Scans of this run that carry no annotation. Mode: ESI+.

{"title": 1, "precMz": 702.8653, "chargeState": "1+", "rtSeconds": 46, "peakList": [[90.9771, 40], [110.0967, 1], [144.8210, 1], [158.9640, 42], [181.0098, 1], [183.1670, 1], [183.1871, 1], [202.9916, 4], [218.8137, 2], [226.9514, 100], [247.9462, 1], [272.9432, 1], [294.9381, 6], [325.9880, 1], [333.0756, 1], [360.7687, 1], [362.9264, 19], [389.2455, 1], [430.9129, 6], [461.2133, 1], [461.5663, 2], [496.1091, 1], [671.1818, 1]]}

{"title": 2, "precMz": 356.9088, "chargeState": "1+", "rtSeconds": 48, "peakList": [[87.0445, 1], [90.9771, 100], [106.9509, 2], [116.0709, 1], [140.0682, 5], [152.9588, 2], [159.0273, 2], [174.0383, 2], [181.0094, 7], [196.0210, 2], [220.9341, 83], [221.0518, 1], [275.0004, 1], [287.8847, 6], [288.9215, 40], [305.8940, 1]]}

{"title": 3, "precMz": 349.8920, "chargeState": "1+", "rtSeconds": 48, "peakList": [[90.9771, 100], [132.1023, 2], [159.0273, 1], [180.9169, 2], [208.9129, 1], [211.0901, 1], [214.1048, 12], [235.9354, 2], [281.9044, 16], [291.1450, 1]]}

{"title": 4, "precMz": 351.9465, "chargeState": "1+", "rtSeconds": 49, "peakList": [[80.9484, 1], [87.0445, 2], [90.9771, 100], [118.0864, 13], [131.9798, 1], [176.0555, 2], [196.0210, 3], [283.9591, 2], [351.9462, 10]]}

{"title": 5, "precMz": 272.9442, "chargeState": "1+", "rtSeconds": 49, "peakList": [[80.9481, 1], [90.9771, 100], [123.0791, 6], [127.0699, 1], [137.0458, 2], [156.9992, 1], [159.0273, 4], [164.0936, 1], [181.9360, 1], [204.9282, 5], [204.9568, 14], [205.9361, 1], [219.9149, 1], [221.9306, 10], [222.9389, 4], [227.0176, 1], [229.9619, 1], [231.0347, 2], [232.0365, 20], [245.0284, 2], [249.0450, 1], [249.9259, 11], [249.9643, 1], [250.0471, 7], [253.0168, 6]]}

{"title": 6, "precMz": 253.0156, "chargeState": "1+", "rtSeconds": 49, "peakList": [[80.9484, 11], [84.0813, 2], [85.9420, 2], [87.9480, 1], [90.9772, 25], [98.9845, 3], [99.0446, 2], [110.0710, 3], [112.0756, 2], [136.0617, 1], [137.0458, 100], [143.0345, 1], [150.9845, 2], [185.0420, 73], [188.9915, 2], [207.0009, 2], [235.1229, 2], [235.1445, 4], [253.0170, 73]]}

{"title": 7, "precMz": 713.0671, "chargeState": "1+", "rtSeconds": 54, "peakList": [[88.0642, 25], [90.0611, 8], [98.9987, 4], [111.0506, 4], [177.0434, 78], [179.0405, 88], [181.0373, 20], [230.0471, 6], [232.0435, 9], [234.0400, 4], [239.0050, 4], [249.0686, 4], [283.0502, 39], [285.0467, 100], [287.0436, 60], [289.0416, 8], [299.7946, 4], [305.6688, 6], [305.7098, 11], [305.7444, 14], [336.0532, 22], [338.0504, 56], [340.0475, 54], [342.0454, 5], [439.3260, 4], [473.7122, 5], [499.3748, 5], [658.2716, 4]]}

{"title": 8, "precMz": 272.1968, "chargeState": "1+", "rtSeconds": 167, "peakList": [[100.0396, 9], [168.1018, 17], [185.1283, 84], [227.1387, 100]]}

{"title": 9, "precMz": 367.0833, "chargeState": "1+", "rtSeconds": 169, "peakList": [[90.9770, 3], [211.9877, 7], [225.9670, 3], [227.9827, 10], [239.9834, 3], [241.9993, 3], [243.9773, 5], [255.0068, 5], [255.0424, 4], [256.0504, 4], [267.0075, 5], [269.9598, 3], [280.0500, 3], [282.0292, 40], [283.0015, 12], [283.0336, 3], [285.8741, 4], [286.0249, 10], [297.0541, 7], [298.0626, 8], [300.0407, 9], [312.0394, 21], [315.8862, 6], [325.8688, 3], [326.0558, 73], [343.8804, 9], [344.0664, 100], [367.0835, 4]]}

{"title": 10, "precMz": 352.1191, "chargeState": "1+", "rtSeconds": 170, "peakList": [[84.9602, 29], [90.9771, 4], [102.9704, 5], [136.0614, 5], [164.8196, 3], [199.0454, 3], [220.1192, 12], [283.0956, 32], [301.1067, 78], [305.6844, 4], [305.7146, 7], [305.7451, 7], [311.0917, 28], [319.1166, 11], [324.1229, 4], [329.1015, 100], [336.3583, 3], [347.1131, 17], [352.1165, 4]]}

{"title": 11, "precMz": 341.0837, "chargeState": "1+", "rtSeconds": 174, "peakList": [[181.0972, 4], [211.9864, 4], [213.9832, 6], [225.9870, 2], [227.9828, 4], [231.9944, 4], [241.0061, 5], [241.9979, 3], [254.0350, 3], [255.0065, 3], [256.0305, 38], [256.9999, 2], [259.0176, 10], [268.0145, 2], [268.0509, 4], [271.0539, 2], [274.0408, 64], [282.0312, 2], [292.0527, 2], [298.0616, 3], [305.6845, 3], [305.7138, 4], [305.7424, 3], [312.0396, 5], [316.0701, 3], [318.0670, 100], [336.0771, 3], [341.0827, 15]]}

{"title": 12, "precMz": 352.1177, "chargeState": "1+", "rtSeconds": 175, "peakList": [[84.9602, 20], [94.0575, 1], [102.9707, 2], [125.9862, 2], [136.0381, 1], [157.1228, 1], [214.0751, 3], [244.9258, 1], [265.0850, 6], [283.0960, 29], [301.1068, 80], [311.0913, 34], [319.0812, 2], [319.1172, 10], [329.1018, 100], [347.1125, 13], [352.1190, 2]]}

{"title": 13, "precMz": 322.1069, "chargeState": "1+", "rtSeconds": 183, "peakList": [[84.0814, 7], [84.9602, 12], [90.9771, 26], [98.9756, 67], [116.9860, 42], [127.0076, 4], [134.9964, 20], [143.1366, 3], [168.1721, 3], [208.8826, 5], [208.9124, 5], [225.9141, 10], [226.8932, 9], [253.9094, 6], [257.8710, 14], [275.8879, 8], [281.0805, 53], [299.0908, 100], [317.1020, 14], [322.1056, 5]]}

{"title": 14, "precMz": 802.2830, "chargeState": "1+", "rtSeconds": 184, "peakList": [[118.9150, 3], [126.0388, 4], [166.9308, 4], [231.7572, 4], [247.1051, 100], [249.1205, 21], [263.0995, 16], [305.6934, 8], [305.7207, 7], [319.0354, 24], [321.0502, 40], [337.0459, 55], [363.0561, 5], [541.4688, 4], [561.1614, 57]]}

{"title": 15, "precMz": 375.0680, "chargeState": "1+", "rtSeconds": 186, "peakList": [[194.0068, 5], [214.9921, 7], [231.0349, 5], [233.0018, 5], [240.9907, 15], [242.9870, 6], [243.9775, 6], [274.0399, 6], [286.0408, 13], [288.0189, 16], [289.0274, 20], [290.0132, 34], [291.0242, 7], [300.0199, 9], [304.0502, 25], [305.6662, 4], [305.6936, 7], [305.7218, 7], [306.0457, 100], [306.0800, 5], [308.0253, 14], [314.0348, 73], [318.0294, 51], [318.0632, 5], [334.0439, 17], [336.0402, 5], [352.0515, 85], [375.0672, 11]]}

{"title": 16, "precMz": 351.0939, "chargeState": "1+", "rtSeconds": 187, "peakList": [[90.9771, 61], [214.0325, 3], [246.0206, 1], [283.1050, 100], [290.0133, 1], [305.0869, 49], [306.0458, 3], [314.0350, 1], [323.0978, 1]]}

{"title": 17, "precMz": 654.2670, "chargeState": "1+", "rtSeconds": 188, "peakList": [[175.1639, 4], [183.1113, 4], [239.0499, 5], [299.8367, 5], [305.6910, 11], [305.7195, 11], [423.3471, 6], [431.9034, 4], [537.2195, 5], [654.2681, 100]]}

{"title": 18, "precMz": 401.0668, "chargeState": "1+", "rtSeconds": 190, "peakList": [[165.9712, 6], [179.9866, 8], [231.0341, 4], [239.9825, 6], [240.9907, 10], [258.0442, 4], [268.9854, 6], [274.0397, 4], [276.0189, 4], [285.0320, 4], [286.0396, 27], [288.0195, 10], [289.0271, 9], [290.0338, 5], [300.0169, 6], [304.0138, 9], [304.0499, 14], [314.0344, 99], [316.0138, 32], [317.0213, 5], [318.0294, 28], [331.0369, 3], [332.0450, 30], [336.0388, 4], [338.0548, 3], [360.0399, 78], [378.0508, 100], [401.0675, 5]]}

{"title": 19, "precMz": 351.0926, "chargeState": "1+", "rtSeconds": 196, "peakList": [[90.9771, 100], [214.0324, 1], [283.1051, 85], [305.0868, 32], [305.1222, 2], [305.6767, 3], [305.7054, 2], [345.0407, 1]]}

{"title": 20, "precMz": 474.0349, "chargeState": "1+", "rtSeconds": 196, "peakList": [[182.0569, 8], [191.0415, 5], [196.0732, 6], [201.1228, 4], [203.9592, 18], [207.9668, 9], [208.9740, 6], [225.9774, 12], [253.0955, 5], [254.1030, 14], [255.8902, 5], [262.9734, 5], [267.9752, 10], [282.0968, 5], [283.1051, 100], [289.1423, 4], [305.6787, 10], [305.7072, 8], [311.0068, 9], [314.0335, 6], [326.0730, 5], [335.3784, 5], [354.0261, 15], [382.0197, 6], [400.0323, 61], [428.0279, 15], [446.0379, 16]]}

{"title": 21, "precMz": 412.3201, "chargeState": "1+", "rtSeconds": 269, "peakList": [[90.9770, 3], [98.0965, 1], [166.0862, 19], [167.0899, 14], [305.6866, 2], [305.7156, 1], [311.9178, 1], [412.3207, 100]]}

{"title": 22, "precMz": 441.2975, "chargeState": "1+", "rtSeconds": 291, "peakList": [[84.0814, 4], [90.9772, 21], [117.9570, 4], [183.8565, 4], [199.1863, 4], [201.8210, 4], [305.6855, 8], [305.7173, 13], [305.7469, 4], [315.1544, 5], [441.2968, 100]]}

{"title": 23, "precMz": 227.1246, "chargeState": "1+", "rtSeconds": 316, "peakList": [[84.9602, 1], [86.0602, 2], [86.0968, 5], [90.9771, 99], [100.0392, 3], [114.0549, 1], [114.9560, 2], [117.9797, 2], [132.9659, 1], [144.9156, 1], [144.9916, 2], [153.0900, 3], [153.1379, 1], [158.9639, 11], [161.9444, 2], [161.9696, 4], [162.9715, 4], [163.0018, 3], [168.1008, 3], [185.1285, 11], [209.1535, 59], [227.1240, 100]]}

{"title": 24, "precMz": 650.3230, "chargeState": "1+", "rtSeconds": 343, "peakList": [[305.6865, 10], [305.7150, 11], [586.3072, 26], [604.3177, 100]]}

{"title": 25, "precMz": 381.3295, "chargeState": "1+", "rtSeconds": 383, "peakList": [[113.0170, 1], [129.0478, 11], [131.0269, 2], [145.0427, 16], [147.0212, 1], [210.0161, 1], [305.6775, 1], [305.7061, 1], [347.2866, 2], [363.3189, 5], [365.2996, 3], [381.3293, 100]]}

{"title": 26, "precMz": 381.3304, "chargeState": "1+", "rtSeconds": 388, "peakList": [[113.0163, 1], [129.0479, 10], [131.0273, 2], [145.0426, 15], [147.0218, 1], [158.8436, 1], [221.2495, 1], [345.2727, 1], [347.2870, 3], [363.3184, 7], [365.2970, 3], [381.3293, 100]]}

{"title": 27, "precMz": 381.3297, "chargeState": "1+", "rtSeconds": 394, "peakList": [[98.8916, 1], [113.0169, 1], [129.0480, 14], [131.0271, 2], [145.0427, 15], [147.0217, 1], [177.1614, 1], [210.1004, 1], [265.1474, 1], [305.6815, 1], [322.1749, 1], [347.2866, 2], [363.3184, 7], [365.2979, 3], [381.3293, 100]]}

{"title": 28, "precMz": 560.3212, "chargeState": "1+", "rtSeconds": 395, "peakList": [[81.0704, 4], [84.0816, 5], [124.0761, 5], [136.0762, 6], [204.9589, 6], [220.9535, 6], [222.9691, 22], [227.0731, 4], [238.9640, 8], [245.0844, 10], [248.9478, 22], [263.0948, 9], [266.9584, 100], [273.0510, 9], [284.9695, 7], [289.9750, 10], [293.0926, 10], [295.1067, 12], [310.1188, 7], [320.1052, 10], [321.0875, 11], [338.1134, 91], [338.1525, 4], [339.0976, 21], [356.1237, 78], [393.0987, 31], [434.1245, 5], [519.2417, 20]]}

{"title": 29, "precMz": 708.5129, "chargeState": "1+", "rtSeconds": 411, "peakList": [[105.0703, 7], [118.0673, 4], [120.1212, 4], [182.2036, 4], [192.9181, 4], [234.1417, 4], [327.0781, 8], [383.1407, 22], [439.2032, 49], [495.2653, 100], [551.2597, 4], [551.3304, 46], [567.4982, 20], [607.3901, 60], [663.4531, 59], [692.9373, 5]]}

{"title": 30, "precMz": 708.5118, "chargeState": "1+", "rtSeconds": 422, "peakList": [[94.0298, 2], [181.0869, 2], [208.2088, 2], [327.0789, 9], [383.1399, 29], [439.2034, 51], [495.2657, 100], [551.3281, 50], [567.4982, 4], [607.3907, 67], [663.4532, 56]]}

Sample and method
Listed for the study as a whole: Streptomyces, Micromonospora, Actinomadura, Verrucosispora
Acquired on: Q Exactive
Study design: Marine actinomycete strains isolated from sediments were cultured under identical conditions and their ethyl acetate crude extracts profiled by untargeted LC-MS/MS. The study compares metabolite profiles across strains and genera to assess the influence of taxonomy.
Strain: PTE-076
Time: 7 days
Method: Q Exactive, C18, positive mode
Extract: ethyl acetate
Material: bacterial culture crude extract
Medium: medium A1
Title: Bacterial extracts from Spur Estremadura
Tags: Spur Estremadura, Bacteria, Marine bacteria
